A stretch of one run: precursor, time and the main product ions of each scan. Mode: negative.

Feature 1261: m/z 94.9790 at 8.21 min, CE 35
76.9684(100);94.9789(53)

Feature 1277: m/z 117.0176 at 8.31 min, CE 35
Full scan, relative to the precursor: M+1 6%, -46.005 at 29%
59.0125(2);60.9916(19);71.0125(5);72.0076(2);72.9684(5);73.0279(100);74.0234(4);74.0314(3);74.9922(8);99.0075(2);117.0180(9)

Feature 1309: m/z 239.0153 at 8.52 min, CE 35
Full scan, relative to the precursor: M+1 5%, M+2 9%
64.9510(5);71.9897(2);74.0054(67);86.0231(12);117.9953(5);120.0108(100);151.9830(11);223.0272(4)

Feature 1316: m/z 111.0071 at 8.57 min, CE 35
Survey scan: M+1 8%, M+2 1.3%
53.0617(9);58.0430(10);68.9942(100);69.0330(27);84.0199(12);85.0280(38);99.0448(10)

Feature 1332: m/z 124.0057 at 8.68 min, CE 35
66.0335(15);79.9558(49);82.1044(11);94.0285(19);101.0293(12);124.0056(100)

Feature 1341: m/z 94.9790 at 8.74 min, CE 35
76.9684(100);94.9789(49)

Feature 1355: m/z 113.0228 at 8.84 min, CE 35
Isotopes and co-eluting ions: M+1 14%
63.9018(6);65.0921(5);68.9941(9);71.0123(100);71.0487(14)

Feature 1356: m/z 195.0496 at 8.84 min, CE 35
59.0122(16);60.0158(11);68.0094(11);71.0125(14);72.0157(12);72.9915(31);73.9948(21);74.9982(17);75.0072(74);78.9575(31);80.9636(84);86.0314(21);96.9681(100);114.0259(17);115.0294(31);123.9728(12);129.0176(16);176.9283(14);195.0492(46)

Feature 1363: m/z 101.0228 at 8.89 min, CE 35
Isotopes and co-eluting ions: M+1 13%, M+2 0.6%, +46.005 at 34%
56.9943(100);57.0329(6);60.9916(59);63.9075(3);71.0121(7);73.0277(11);101.0228(42)

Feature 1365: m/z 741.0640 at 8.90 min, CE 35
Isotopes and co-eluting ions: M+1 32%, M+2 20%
72.0801(21);79.9964(18);169.1689(20);187.0957(19);291.0850(47);313.0534(48);314.0528(100);353.7366(23);448.9758(37);510.1064(32);644.0858(43)

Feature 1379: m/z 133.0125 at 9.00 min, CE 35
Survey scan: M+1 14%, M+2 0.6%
71.0122(45);72.0157(2);72.9915(10);89.0228(7);115.0020(100);116.0054(9);133.0125(40)

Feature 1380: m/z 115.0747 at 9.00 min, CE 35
59.0123(7);68.9940(6);71.0122(100);71.0487(12);74.0233(4);115.0748(63)

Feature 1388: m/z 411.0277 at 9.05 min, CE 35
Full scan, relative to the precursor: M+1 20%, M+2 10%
215.0509(2);227.0510(3);241.0667(12);251.0509(2);267.0460(43);269.0616(5);285.0565(11);295.0408(33);313.0514(100)

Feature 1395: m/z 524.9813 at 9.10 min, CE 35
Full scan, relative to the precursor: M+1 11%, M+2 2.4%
283.0234(2);301.0339(13);311.0185(29);329.0291(100)

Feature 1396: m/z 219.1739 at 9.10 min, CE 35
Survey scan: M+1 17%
219.0357(1);219.0786(1);219.1001(1);219.1742(100);219.2104(1);219.2168(1);219.2587(1)

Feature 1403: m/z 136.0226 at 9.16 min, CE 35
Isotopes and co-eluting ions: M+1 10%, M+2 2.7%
73.0190(22);73.9949(4);74.0223(23);74.9982(6);78.9574(8);91.0295(4);92.0328(3);118.0121(100);119.0154(5);136.0225(40)

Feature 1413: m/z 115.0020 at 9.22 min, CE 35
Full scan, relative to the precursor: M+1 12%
53.9304(7);56.9510(8);59.0125(10);60.9916(63);72.0154(15);72.9681(28);73.0190(43);73.0279(100);74.0224(9);74.9921(27)

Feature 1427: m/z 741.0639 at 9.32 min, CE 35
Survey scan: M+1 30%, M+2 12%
88.0392(5);132.9912(5);267.0451(8);268.0475(9);269.0609(14);270.0641(32);291.0827(7);295.0394(6);296.0439(15);301.7628(4);313.0513(59);314.0536(100);329.0288(11);369.0069(6);370.0098(9);401.9874(8);427.9633(7);496.0881(10);510.1047(15);540.0851(6);626.0832(12);644.0914(31)

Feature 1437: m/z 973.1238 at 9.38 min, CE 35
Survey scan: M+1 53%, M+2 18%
157.0965(2);159.1120(4);273.0716(2);291.0823(8);313.0509(2);595.0336(4);619.0321(3);623.0311(2);635.0276(7);637.0449(18);681.0342(100)

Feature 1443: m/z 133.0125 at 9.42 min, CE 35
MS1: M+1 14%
71.0123(42);72.0156(2);72.9915(8);89.0229(7);115.0021(100);116.0054(9);133.0125(34)

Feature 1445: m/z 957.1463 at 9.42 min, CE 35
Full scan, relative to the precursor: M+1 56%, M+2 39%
73.8976(5);159.1123(3);273.0718(3);291.0819(7);313.0517(4);579.0561(3);603.0562(2);619.0518(8);621.0667(11);665.0569(100);683.0664(5)

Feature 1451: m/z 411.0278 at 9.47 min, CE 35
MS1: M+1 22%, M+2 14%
215.0511(3);227.0513(3);241.0667(13);251.0506(2);267.0460(43);269.0618(5);285.0564(10);295.0407(32);313.0515(100)

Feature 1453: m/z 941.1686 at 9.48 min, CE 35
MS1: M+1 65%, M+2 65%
159.1124(2);267.0461(3);291.0829(4);295.0408(3);313.0518(15);395.0411(3);581.0897(2);587.0807(2);591.0756(3);603.0736(12);605.0892(14);621.0829(2);649.0792(100);667.0900(85)

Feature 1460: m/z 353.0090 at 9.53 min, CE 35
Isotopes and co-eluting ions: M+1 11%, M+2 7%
114.9499(2);183.9715(4);211.9679(7);221.0415(2);237.0007(2);237.0347(13);263.0003(16);265.0298(100);283.0406(2);309.0196(30);353.0056(3)

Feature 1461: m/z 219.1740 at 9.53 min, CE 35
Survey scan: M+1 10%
219.0836(1);219.1742(100);219.2102(1);219.2527(1)

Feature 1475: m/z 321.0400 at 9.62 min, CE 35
71.0038(40);157.0113(41);185.9705(55);241.0675(46);301.0346(86);302.0342(66);311.0197(59);313.0498(54);314.0533(100)

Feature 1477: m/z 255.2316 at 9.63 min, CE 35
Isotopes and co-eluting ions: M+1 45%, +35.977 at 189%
100.0386(2);101.0074(1);117.0028(1);129.0024(3);167.0295(1);174.0062(4);175.0229(2);212.0403(1);229.0494(2);255.2317(100)

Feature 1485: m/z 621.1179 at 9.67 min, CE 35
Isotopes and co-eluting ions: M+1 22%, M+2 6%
185.9703(2);214.0021(11);255.0286(2);267.0289(6);283.0236(14);285.0394(5);301.0341(54);311.0185(72);329.0291(100)

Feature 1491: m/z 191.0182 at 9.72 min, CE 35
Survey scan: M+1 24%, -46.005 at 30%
57.0331(4);85.0278(32);87.0071(57);88.0104(3);111.0071(100);112.0105(7);129.0173(7);191.0174(7)

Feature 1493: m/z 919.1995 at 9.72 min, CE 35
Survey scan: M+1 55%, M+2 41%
267.0459(4);295.0408(9);313.0513(100);627.1098(11)

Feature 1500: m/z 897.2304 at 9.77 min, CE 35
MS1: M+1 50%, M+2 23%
267.0460(10);285.0568(2);295.0408(13);313.0514(100)

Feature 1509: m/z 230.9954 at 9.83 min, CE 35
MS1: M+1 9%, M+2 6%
95.9505(3);107.0485(11);115.0860(3);151.0384(100);159.0760(2);187.0054(2);230.9957(19)

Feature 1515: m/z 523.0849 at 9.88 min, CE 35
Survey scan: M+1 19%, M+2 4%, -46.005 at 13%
151.0384(56);187.0052(3);230.9955(100)

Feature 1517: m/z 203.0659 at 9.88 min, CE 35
59.0123(3);70.0283(2);86.0231(3);88.0388(14);99.0549(2);114.0543(4);115.0860(100);141.0654(10);159.0758(45);159.1121(12);185.0555(9);203.0653(14)

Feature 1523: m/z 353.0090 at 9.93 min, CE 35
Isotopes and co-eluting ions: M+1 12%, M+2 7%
114.9500(2);183.9719(3);211.9675(7);221.0402(3);236.9977(2);237.0348(13);263.0002(20);265.0298(100);283.0401(2);309.0193(33);353.0074(4)

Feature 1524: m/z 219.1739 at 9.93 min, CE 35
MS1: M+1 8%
219.0910(1);219.1741(100);219.2177(1);219.2683(1)

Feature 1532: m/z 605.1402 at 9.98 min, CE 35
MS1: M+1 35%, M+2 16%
154.0468(2);225.0846(9);227.0509(2);241.0667(9);267.0461(40);269.0593(4);285.0565(8);295.0408(30);313.0514(100)

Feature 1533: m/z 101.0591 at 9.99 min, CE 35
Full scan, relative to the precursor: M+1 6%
56.9943(71);60.9916(40);71.0122(3);73.0279(3);77.0859(2);99.0410(4);101.0591(100)

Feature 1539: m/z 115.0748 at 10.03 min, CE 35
53.8947(3);59.0124(4);68.9942(8);71.0123(100);71.0489(16);115.0747(54)

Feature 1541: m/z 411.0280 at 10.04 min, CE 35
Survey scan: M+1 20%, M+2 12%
114.0549(3);126.0160(3);154.0472(7);215.0502(2);223.0694(3);225.0844(17);227.0519(4);241.0663(12);267.0460(42);269.0653(3);285.0565(10);295.0409(33);313.0514(100)

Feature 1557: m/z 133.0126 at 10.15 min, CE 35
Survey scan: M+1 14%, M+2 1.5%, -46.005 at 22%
61.0088(5);71.0122(40);72.9915(9);73.0279(6);89.0227(9);96.9263(3);111.0260(3);115.0021(100);115.9191(7);116.0053(8);133.0126(42)

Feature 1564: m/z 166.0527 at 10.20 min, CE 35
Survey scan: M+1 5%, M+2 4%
68.9942(18);78.9574(9);79.9557(37);80.9634(3);87.0071(1);122.0307(1);122.9657(2);140.9763(1);166.0527(100)

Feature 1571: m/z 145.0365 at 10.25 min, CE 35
66.1210(22);76.6881(26);85.0276(64);87.0070(100);91.2425(72);129.0180(27)

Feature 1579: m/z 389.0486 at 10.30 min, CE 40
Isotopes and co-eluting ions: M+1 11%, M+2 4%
96.9584(100);96.9834(2)

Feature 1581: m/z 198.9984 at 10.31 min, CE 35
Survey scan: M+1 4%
58.9923(22);68.9942(26);78.9574(3);96.9582(4);98.9542(23);100.9583(3);128.9951(100);130.9906(3);146.9859(13)

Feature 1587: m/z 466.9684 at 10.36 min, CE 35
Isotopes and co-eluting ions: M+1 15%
91.8946(13);96.9587(23);174.9355(57);225.0343(24);251.0134(68);369.0036(100);424.1913(14)

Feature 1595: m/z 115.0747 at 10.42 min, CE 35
58.0705(5);68.9940(5);71.0123(100);71.0487(19);72.0155(8);72.0441(8);115.0749(75)

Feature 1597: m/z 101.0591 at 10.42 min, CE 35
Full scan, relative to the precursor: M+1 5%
56.9943(79);60.9916(44);71.0124(3);73.0278(3);78.0479(2);99.0409(2);101.0591(100)

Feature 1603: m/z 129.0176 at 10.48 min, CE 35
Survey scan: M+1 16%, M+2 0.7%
58.9923(14);68.9942(12);85.0278(100);86.0312(8);129.0173(6)

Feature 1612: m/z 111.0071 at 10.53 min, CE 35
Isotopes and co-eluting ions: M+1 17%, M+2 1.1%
56.7316(7);68.9942(100);79.4152(8);85.0281(16);91.2423(20)

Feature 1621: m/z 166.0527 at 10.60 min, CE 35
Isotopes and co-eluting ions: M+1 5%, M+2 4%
68.9941(16);79.9557(34);80.9636(2);122.0312(2);122.9657(1);166.0526(100)

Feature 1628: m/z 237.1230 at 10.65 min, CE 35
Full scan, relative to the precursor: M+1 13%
59.0123(2);66.0809(2);78.9573(5);94.9790(5);150.9887(2);166.0522(11);193.1335(16);222.1506(3);237.1231(100)

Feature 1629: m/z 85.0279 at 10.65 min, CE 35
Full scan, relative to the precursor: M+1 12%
52.9488(6);54.1552(8);55.6663(9);68.8329(8);85.0279(100)

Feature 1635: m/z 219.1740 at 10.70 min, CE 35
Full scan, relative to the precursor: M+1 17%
96.9585(1);219.1740(100)

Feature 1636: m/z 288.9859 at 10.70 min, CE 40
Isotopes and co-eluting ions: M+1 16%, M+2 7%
85.0280(17);87.0071(26);96.9584(100);111.0071(90);129.0175(7);173.0078(3);191.0181(25)

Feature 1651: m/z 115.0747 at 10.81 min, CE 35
68.9944(16);71.0123(100);71.0488(23);98.0231(8);102.0631(6);115.0748(93)

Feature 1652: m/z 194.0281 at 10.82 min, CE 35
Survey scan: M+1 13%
59.0398(5);86.0310(3);87.0070(2);87.0346(24);88.0105(18);88.0379(19);89.0139(34);90.0173(15);112.0106(6);113.0138(47);114.0172(100);115.0204(4);131.0240(3);132.0277(6);194.0280(10)

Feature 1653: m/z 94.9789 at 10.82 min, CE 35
76.9684(100);94.9789(62)

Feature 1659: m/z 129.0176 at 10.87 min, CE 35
58.9923(71);59.0124(2);68.9942(64);85.0279(100);86.0313(8);88.0193(2);96.0283(2);117.0328(2);121.9671(2);129.0173(9)

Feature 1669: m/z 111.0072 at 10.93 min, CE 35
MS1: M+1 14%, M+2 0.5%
66.9537(2);67.0174(33);68.0207(2);83.0122(7);111.0072(100)

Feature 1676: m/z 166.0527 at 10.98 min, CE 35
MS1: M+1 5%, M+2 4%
60.9916(1);68.9942(15);79.9557(35);80.9635(3);122.9659(3);136.0514(1);140.9766(1);166.0526(100)

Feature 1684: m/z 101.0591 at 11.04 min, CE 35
56.9943(100);58.0283(2);60.9916(52);99.0411(5);101.0591(80)

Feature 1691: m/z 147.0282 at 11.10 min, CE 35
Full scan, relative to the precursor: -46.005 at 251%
85.0280(66);87.0071(42);140.9236(24);147.0281(100)

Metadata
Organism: Mus musculus
Acquired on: Thermo Q Exactive Orbitrap
Genotype: Akita diabetic dam
Material: maternal serum
Health: diabetic pregnancy (hyperglycemic)
Treatment: 13C-glucose infusion of dam for 3 hours
Time: embryonic day 12
Dataset: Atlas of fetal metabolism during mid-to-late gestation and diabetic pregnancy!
